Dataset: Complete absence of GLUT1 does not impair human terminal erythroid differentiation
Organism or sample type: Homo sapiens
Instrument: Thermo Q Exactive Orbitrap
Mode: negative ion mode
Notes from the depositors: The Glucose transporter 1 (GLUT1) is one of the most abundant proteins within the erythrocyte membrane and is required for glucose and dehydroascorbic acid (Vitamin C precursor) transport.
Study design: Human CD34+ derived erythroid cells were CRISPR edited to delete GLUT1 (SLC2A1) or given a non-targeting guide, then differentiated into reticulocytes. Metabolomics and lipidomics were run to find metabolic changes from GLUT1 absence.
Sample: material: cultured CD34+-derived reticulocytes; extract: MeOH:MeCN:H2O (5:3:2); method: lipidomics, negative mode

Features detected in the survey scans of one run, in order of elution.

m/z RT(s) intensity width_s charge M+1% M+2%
309.1708 174 2.9e4 28 - - -
295.2280 174 2.7e4 16 - - -
381.2408 174 1.4e5 2 - - -
171.8844 174 1.4e5 20 - - -
459.2263 174 1.3e5 2 - - -
351.2514 174 1.3e5 3 - - -
460.2242 174 1.1e5 3 - - -
447.2705 174 1.1e5 3 - - -
454.3903 174 1.1e5 2 - - -
900.5980 174 1.1e5 8 1 55 -
1025.5523 174 9.8e4 2 1 39 -
975.5368 174 9.4e4 2 - - -
1107.5717 174 9.4e4 4 1 83 34
200.1315 174 8.8e4 3 - - -
341.2234 174 8.7e4 2 - - -
757.6571 174 8.4e4 2 - - -
816.5395 174 8.3e4 7 1 53 -
425.2761 174 6.9e4 3 - - -
461.2219 174 5.8e4 2 - - -
814.5236 174 5.6e4 7 - - -
330.2918 174 4.7e4 17 - - -
951.5357 174 4.0e4 8 - - -
877.5519 174 3.6e4 7 - - -
220.8725 174 3.4e4 23 - - -
946.6375 174 3.4e4 10 - - -
211.1698 174 3.2e4 25 - - -
245.1028 174 3.1e4 7 - - -
185.9104 174 3.1e4 18 - - -
194.8526 174 3.1e4 4 - - -
942.6081 174 2.7e4 11 - - -
306.2008 174 2.6e4 8 - - -
812.5072 174 2.5e4 11 - - -
802.5239 174 2.5e4 2 - - -
171.0654 174 2.4e4 22 - - -
213.1127 174 2.2e4 25 - - -
257.1031 174 2.0e4 4 - - -
282.7721 175 1.3e5 2 - - -
916.5926 175 1.3e5 16 1 57 -
463.3795 175 1.1e5 3 - - -
247.8922 175 1.0e5 22 - - -
818.5553 175 8.8e4 9 - - -
806.5564 175 6.3e4 3 - - -
512.2731 175 6.3e4 6 - - -
1031.6208 175 6.2e4 2 - - -
557.4217 175 6.0e4 2 - - -
898.5822 175 5.7e4 10 1 52 -
788.5443 175 4.7e4 5 - - -
944.6236 175 4.6e4 12 - - -
850.5255 175 4.0e4 9 - - -
375.1813 175 4.0e4 40 - - -
463.2650 175 3.6e4 4 - - -
950.5258 175 3.6e4 3 - - -
183.0039 175 3.1e4 56 - - -
468.2890 175 3.1e4 15 - - -
249.8919 175 2.9e4 20 - - -
1123.6747 175 2.8e4 2 - - -
168.8352 175 2.5e4 10 - - -
1028.1604 175 2.4e4 4 - - -
145.0858 175 2.3e4 35 - - -
529.3901 176 8.5e4 3 1 31 -
824.5091 176 7.8e4 3 1 60 -
519.1722 176 5.9e4 2 - - -
804.5399 176 4.3e4 3 - - -
391.2859 176 2.7e4 25 - - -
407.2654 176 8.0e4 21 - - -
860.5653 176 6.4e4 7 1 68 -
1001.5518 176 6.1e4 4 1 57 -
927.5361 176 5.6e4 4 - - -
500.2722 176 5.0e4 5 - - -
864.5902 176 4.2e4 8 - - -
901.6652 176 4.1e4 3 - - -
417.3377 176 3.9e4 3 - - -
812.5443 176 3.8e4 7 - - -
431.3528 176 2.4e4 2 - - -
415.3222 176 2.3e4 3 - - -
925.5216 176 7.1e4 2 1 54 -
479.3741 176 4.1e4 2 - - -
488.2727 176 3.1e4 4 - - -
828.5391 177 1.0e5 4 1 43 -
383.3532 177 5.8e4 5 - - -
977.5535 177 4.5e4 5 1 59 -
844.5342 177 4.5e4 3 - - -
1149.6899 177 3.4e4 2 - - -
815.4905 177 2.8e4 2 - - -
594.1230 177 2.4e4 28 - - -
239.0956 177 2.4e4 2 - - -
519.2966 177 2.2e4 8 - - -
126.0547 177 1.8e4 3 - - -
879.5688 177 9.6e4 5 1 77 -
914.5768 177 5.9e4 22 1 48 -
901.5462 177 5.9e4 7 1 61 -
958.6005 177 5.6e4 5 1 58 -
852.5453 177 5.0e4 6 1 56 -
495.4422 177 4.6e4 4 - - -
815.5622 177 2.9e4 5 - - -
945.6259 177 2.8e4 6 - - -
125.0708 177 2.4e4 6 - - -
157.0608 177 2.0e4 2 - - -
212.1037 177 2.0e4 8 - - -
221.1291 177 1.9e4 7 - - -
255.2188 177 1.8e4 8 - - -
359.2958 178 1.1e5 3 - - -
634.2364 178 6.5e4 2 - - -
749.5458 178 4.8e4 3 - - -
198.1128 178 2.8e4 30 - - -
215.1647 178 2.0e4 10 - - -
511.2738 178 9.6e4 2 - - -
664.4567 178 9.0e4 3 1 43 -
791.4873 178 3.1e4 5 - - -
770.5358 178 2.9e4 5 - - -
166.0394 178 2.8e4 3 - - -
241.0562 178 2.7e4 7 - - -
186.1128 178 2.2e4 9 - - -
168.0656 178 1.7e4 3 - - -
465.4313 179 1.3e5 4 1 35 -
967.5711 179 9.4e4 3 1 62 -
1015.6261 179 9.2e4 3 1 69 -
607.4221 179 6.5e4 2 - - -
746.1689 179 6.0e4 2 - - -
1027.5685 179 5.1e4 5 - - -
774.5288 179 3.3e4 4 - - -
513.2812 179 2.7e4 4 - - -
357.1921 179 1.9e4 4 - - -
409.3687 179 1.8e4 3 - - -
335.2957 180 1.1e5 3 - - -
865.5032 180 1.1e5 3 1 62 -
459.3482 180 6.1e4 2 - - -
795.9338 180 4.6e4 2 - - -
375.2937 180 4.6e4 18 - - -
820.5692 180 2.8e4 5 - - -
890.6133 180 2.1e4 3 - - -
231.1346 180 1.8e4 3 - - -
800.5451 180 1.1e5 6 1 49 -
854.5549 180 8.3e4 6 1 45 -
835.5452 180 8.2e4 5 1 57 -
775.5624 180 5.2e4 3 - - -
808.5258 180 2.9e4 5 - - -
701.2865 180 2.7e4 2 - - -
617.4821 180 1.5e4 2 - - -
992.6815 181 7.7e4 4 1 69 -
758.5336 181 5.6e4 8 1 42 -
904.6263 181 4.9e4 7 1 65 -
569.4236 181 3.9e4 2 - - -
257.1030 181 2.1e4 5 - - -
160.9783 181 1.7e4 5 - - -
929.5798 181 1.1e5 3 1 76 -
992.5755 181 7.9e4 3 1 58 -
391.3058 181 4.2e4 20 - - -
828.5762 181 2.5e4 7 - - -
1090.5654 181 2.3e4 2 - - -
170.0813 181 2.1e4 14 - - -
728.4872 181 1.8e4 2 - - -
774.4941 181 7.2e4 2 - - -
461.3640 181 6.7e4 3 1 31 -
756.5175 181 4.9e4 12 1 43 -
833.5322 181 3.6e4 4 - - -
323.2955 181 3.0e4 3 - - -
1371.8137 181 2.8e4 2 - - -
772.5151 181 2.7e4 2 - - -
902.6133 182 1.5e5 8 1 50 -
732.5180 182 1.4e5 2 1 43 -
854.4988 182 1.2e5 3 1 65 -
730.5033 182 7.3e4 4 1 40 -
621.4378 182 4.6e4 2 - - -
752.4878 182 4.5e4 4 - - -
912.5594 182 2.6e4 5 - - -
191.8576 182 1.7e4 3 - - -
397.3684 182 1.6e4 4 - - -
815.5644 182 3.7e4 5 - - -
845.5732 182 3.6e4 12 - - -
826.5612 182 2.2e4 6 - - -
876.1457 182 1.6e4 5 - - -
361.3114 183 1.4e5 3 - - -
704.3151 183 8.7e4 2 - - -
1050.6167 183 7.2e4 3 1 56 -
634.4430 183 6.9e4 2 - - -
711.4573 183 4.7e4 3 - - -
780.4823 183 2.0e4 3 - - -
283.0287 183 1.8e4 5 - - -
781.5228 183 4.0e4 14 - - -
396.3477 183 4.0e4 2 - - -
557.4218 184 7.4e4 2 - - -
844.5704 184 7.1e4 8 - - -
778.5028 184 5.9e4 10 1 52 -
391.3170 184 4.0e4 20 - - -
840.5762 184 2.7e4 5 - - -
211.9460 184 2.5e4 9 - - -
814.5613 185 7.2e4 6 - - -
455.2477 185 5.3e4 2 - - -
578.4193 185 4.2e4 2 - - -
717.4509 185 6.7e4 2 - - -
818.5893 185 5.9e4 7 1 51 -
842.5914 185 3.7e4 7 - - -
714.5083 185 2.6e4 3 - - -
158.0812 185 2.0e4 10 - - -
580.3391 186 1.1e5 2 - - -
780.5186 186 8.5e4 15 - - -
864.5795 186 5.0e4 4 - - -
883.5895 186 3.8e4 10 - - -
786.5622 186 3.2e4 5 - - -
